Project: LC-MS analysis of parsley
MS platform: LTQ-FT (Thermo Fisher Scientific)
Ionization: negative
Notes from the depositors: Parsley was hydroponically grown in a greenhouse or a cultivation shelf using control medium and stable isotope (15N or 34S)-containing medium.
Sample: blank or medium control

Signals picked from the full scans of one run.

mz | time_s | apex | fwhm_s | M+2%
614.154 | 4000 | 2.2e3 | 31 | -
333.210 | 4000 | 1.5e3 | 42 | -
789.623 | 4000 | 1.4e3 | 31 | -
325.136 | 4000 | 1.0e3 | 51 | -
331.131 | 4000 | 7.9e2 | 25 | -
493.130 | 4003 | 1.0e3 | 65 | -
749.430 | 4003 | 8.1e2 | 136 | -
449.221 | 4003 | 8.0e2 | 25 | -
368.477 | 4006 | 7.8e2 | 8 | -
451.073 | 4006 | 7.6e2 | 153 | -
345.983 | 4006 | 7.4e2 | 20 | -
921.207 | 4009 | 1.2e3 | 23 | -
1106.538 | 4009 | 1.0e3 | 14 | -
373.241 | 4009 | 1.0e3 | 76 | -
450.790 | 4009 | 8.4e2 | 315 | -
1105.435 | 4012 | 1.7e3 | 22 | -
368.492 | 4012 | 9.6e2 | 22 | -
564.281 | 4012 | 9.5e2 | 251 | -
1105.488 | 4015 | 1.4e3 | 14 | -
690.951 | 4015 | 1.4e3 | 14 | -
406.271 | 4015 | 9.1e2 | 40 | -
423.223 | 4015 | 7.2e2 | 90 | -
690.917 | 4017 | 2.5e3 | 14 | -
789.611 | 4017 | 1.7e3 | 25 | -
540.974 | 4017 | 1.1e3 | 37 | -
368.490 | 4017 | 1.0e3 | 14 | -
345.461 | 4017 | 9.8e2 | 25 | -
394.811 | 4017 | 8.1e2 | 22 | -
614.147 | 4020 | 2.6e3 | 20 | -
957.133 | 4023 | 8.7e2 | 43 | -
368.485 | 4023 | 8.6e2 | 20 | -
1348.941 | 4026 | 1.3e3 | 119 | -
502.472 | 4026 | 8.8e2 | 14 | -
353.215 | 4026 | 7.4e2 | 28 | -
325.131 | 4026 | 6.8e2 | 23 | -
614.125 | 4029 | 2.6e3 | 14 | -
552.719 | 4029 | 1.7e3 | 14 | -
789.585 | 4029 | 1.7e3 | 20 | -
317.215 | 4029 | 1.1e3 | 51 | -
520.085 | 4029 | 8.9e2 | 77 | -
368.479 | 4029 | 8.0e2 | 14 | -
517.596 | 4029 | 7.8e2 | 105 | -
449.382 | 4029 | 7.1e2 | 193 | -
690.885 | 4031 | 2.4e3 | 14 | -
552.713 | 4031 | 1.9e3 | 25 | -
502.465 | 4031 | 1.2e3 | 11 | -
345.451 | 4031 | 8.8e2 | 28 | -
325.127 | 4031 | 8.2e2 | 17 | -
289.184 | 4037 | 2.0e3 | 159 | -
221.842 | 4037 | 8.3e2 | 51 | -
448.262 | 4037 | 8.2e2 | 425 | -
516.729 | 4037 | 8.2e2 | 239 | -
504.109 | 4037 | 7.8e2 | 236 | -
614.160 | 4040 | 2.4e3 | 11 | -
219.845 | 4040 | 1.2e3 | 68 | -
371.225 | 4040 | 9.2e2 | 17 | -
419.247 | 4043 | 2.1e3 | 278 | -
614.175 | 4043 | 9.7e2 | 34 | -
789.601 | 4046 | 1.7e3 | 26 | -
219.845 | 4046 | 9.7e2 | 46 | -
357.246 | 4049 | 1.1e3 | 46 | -
368.488 | 4049 | 9.0e2 | 31 | -
502.475 | 4049 | 8.1e2 | 51 | -
423.278 | 4049 | 7.4e2 | 105 | -
368.494 | 4052 | 7.9e2 | 46 | -
1106.488 | 4054 | 8.5e2 | 17 | -
518.966 | 4054 | 7.1e2 | 34 | -
789.579 | 4060 | 1.0e3 | 20 | -
407.247 | 4060 | 7.4e2 | 99 | -
614.136 | 4063 | 2.3e3 | 28 | -
690.897 | 4063 | 1.8e3 | 29 | -
552.732 | 4066 | 2.1e3 | 28 | -
502.484 | 4066 | 1.3e3 | 68 | -
921.204 | 4066 | 1.1e3 | 54 | -
345.459 | 4066 | 9.9e2 | 48 | -
506.106 | 4066 | 9.5e2 | 40 | -
325.137 | 4066 | 7.7e2 | 46 | -
690.910 | 4069 | 2.3e3 | 40 | -
425.179 | 4069 | 8.2e2 | 48 | -
219.845 | 4071 | 1.2e3 | 86 | -
368.497 | 4071 | 9.0e2 | 20 | -
359.262 | 4071 | 8.7e2 | 26 | -
449.221 | 4074 | 9.2e2 | 91 | -
325.140 | 4074 | 8.3e2 | 23 | -
750.994 | 4074 | 7.2e2 | 97 | -
611.609 | 4077 | 1.0e3 | 125 | -
552.742 | 4080 | 1.8e3 | 40 | -
1381.810 | 4080 | 1.8e3 | 57 | -
493.130 | 4080 | 1.0e3 | 74 | -
1118.886 | 4080 | 9.5e2 | 114 | -
437.257 | 4080 | 7.7e2 | 34 | -
614.157 | 4083 | 2.6e3 | 43 | -
690.925 | 4083 | 2.4e3 | 68 | -
921.223 | 4083 | 1.3e3 | 46 | -
518.093 | 4083 | 1.2e3 | 68 | -
406.271 | 4086 | 8.0e2 | 48 | -
520.089 | 4088 | 1.0e3 | 37 | -
371.226 | 4088 | 1.0e3 | 114 | -
387.221 | 4088 | 6.8e2 | 57 | -
425.193 | 4091 | 8.2e2 | 26 | -
559.889 | 4091 | 7.4e2 | 91 | -
420.242 | 4091 | 7.1e2 | 34 | -
560.169 | 4091 | 6.9e2 | 34 | -
404.255 | 4094 | 7.0e2 | 65 | -
527.076 | 4100 | 8.5e2 | 156 | -
494.124 | 4106 | 1.9e3 | 162 | -
614.137 | 4106 | 1.8e3 | 23 | -
467.232 | 4106 | 1.6e3 | 29 | -
406.271 | 4106 | 9.8e2 | 80 | -
368.488 | 4106 | 7.7e2 | 46 | -
520.968 | 4106 | 7.6e2 | 20 | -
407.283 | 4108 | 2.3e3 | 114 | -
315.181 | 4108 | 8.3e2 | 23 | -
289.184 | 4111 | 2.2e3 | 60 | -
417.231 | 4111 | 1.9e3 | 131 | -
394.815 | 4111 | 7.9e2 | 17 | -
325.139 | 4111 | 7.8e2 | 32 | -
552.744 | 4114 | 1.8e3 | 14 | -
357.247 | 4114 | 1.1e3 | 66 | -
345.468 | 4114 | 1.1e3 | 57 | -
789.623 | 4117 | 1.7e3 | 68 | -
345.228 | 4117 | 7.0e2 | 83 | -
1105.448 | 4120 | 1.5e3 | 23 | -
520.088 | 4120 | 1.2e3 | 51 | -
368.493 | 4120 | 1.0e3 | 14 | -
219.846 | 4120 | 9.9e2 | 136 | -
425.183 | 4120 | 8.7e2 | 32 | -
325.144 | 4120 | 7.9e2 | 63 | -
345.463 | 4123 | 1.1e3 | 26 | -
451.071 | 4126 | 7.3e2 | 57 | -
960.971 | 4128 | 9.8e2 | 409 | -
325.146 | 4128 | 8.9e2 | 31 | -
921.235 | 4131 | 9.0e2 | 14 | -
437.257 | 4134 | 6.9e2 | 11 | -
614.166 | 4137 | 2.4e3 | 17 | -
552.750 | 4137 | 2.0e3 | 20 | -
789.636 | 4137 | 1.5e3 | 20 | -
375.257 | 4137 | 7.1e2 | 113 | -
491.133 | 4140 | 9.9e2 | 83 | -
690.872 | 4143 | 8.5e2 | 14 | -
554.135 | 4143 | 8.3e2 | 71 | -
221.843 | 4146 | 7.2e2 | 60 | -
1381.759 | 4151 | 1.6e3 | 17 | -
359.262 | 4151 | 8.4e2 | 31 | -
407.247 | 4151 | 7.8e2 | 136 | -
406.902 | 4151 | 7.4e2 | 37 | -
614.130 | 4154 | 2.5e3 | 20 | -
690.897 | 4154 | 2.4e3 | 17 | -
552.719 | 4154 | 1.9e3 | 23 | -
520.088 | 4154 | 1.3e3 | 40 | -
502.474 | 4154 | 1.2e3 | 40 | -
921.189 | 4154 | 1.0e3 | 31 | -
325.131 | 4154 | 9.2e2 | 17 | -
559.891 | 4154 | 8.7e2 | 40 | -
750.993 | 4154 | 8.6e2 | 63 | -
425.169 | 4154 | 7.1e2 | 54 | -
347.226 | 4157 | 8.7e2 | 122 | -
394.802 | 4157 | 7.5e2 | 34 | -
344.979 | 4157 | 7.0e2 | 34 | -
389.236 | 4163 | 1.2e3 | 120 | -
519.964 | 4166 | 7.5e2 | 57 | -
325.145 | 4166 | 7.1e2 | 23 | -
690.908 | 4168 | 2.3e3 | 17 | -
502.483 | 4168 | 1.2e3 | 63 | -
787.447 | 4168 | 1.1e3 | 23 | -
403.215 | 4168 | 9.4e2 | 43 | -
425.176 | 4168 | 9.1e2 | 28 | -
325.136 | 4168 | 8.5e2 | 34 | -
552.728 | 4171 | 2.0e3 | 34 | -
450.225 | 4171 | 7.9e2 | 63 | -
263.205 | 4171 | 7.0e2 | 26 | -
690.922 | 4174 | 2.4e3 | 31 | -
552.741 | 4174 | 2.3e3 | 17 | -
789.622 | 4174 | 1.5e3 | 37 | -
921.223 | 4174 | 1.2e3 | 20 | -
1118.883 | 4174 | 1.2e3 | 170 | -
345.467 | 4174 | 1.1e3 | 17 | -
394.819 | 4174 | 7.3e2 | 17 | -
521.221 | 4174 | 7.2e2 | 23 | -
742.474 | 4177 | 7.7e2 | 63 | -
842.120 | 4177 | 6.8e2 | 57 | -
921.171 | 4180 | 7.4e2 | 20 | -
536.098 | 4183 | 8.0e2 | 73 | -
540.975 | 4183 | 7.8e2 | 26 | -
502.459 | 4185 | 9.3e2 | 26 | -
345.444 | 4185 | 7.4e2 | 26 | -
789.586 | 4188 | 1.4e3 | 23 | -
491.133 | 4188 | 1.0e3 | 68 | -
518.093 | 4191 | 1.4e3 | 105 | -
921.195 | 4191 | 1.1e3 | 14 | -
359.262 | 4191 | 1.0e3 | 40 | -
391.288 | 4197 | 2.1e3 | 145 | -
553.142 | 4197 | 7.3e2 | 39 | -
163.839 | 4197 | 6.9e2 | 28 | -
357.246 | 4200 | 1.3e3 | 60 | -
551.145 | 4200 | 8.9e2 | 122 | -
690.885 | 4202 | 2.5e3 | 28 | -
436.245 | 4202 | 9.8e2 | 111 | -
368.476 | 4202 | 9.4e2 | 20 | -
325.127 | 4202 | 8.1e2 | 31 | -
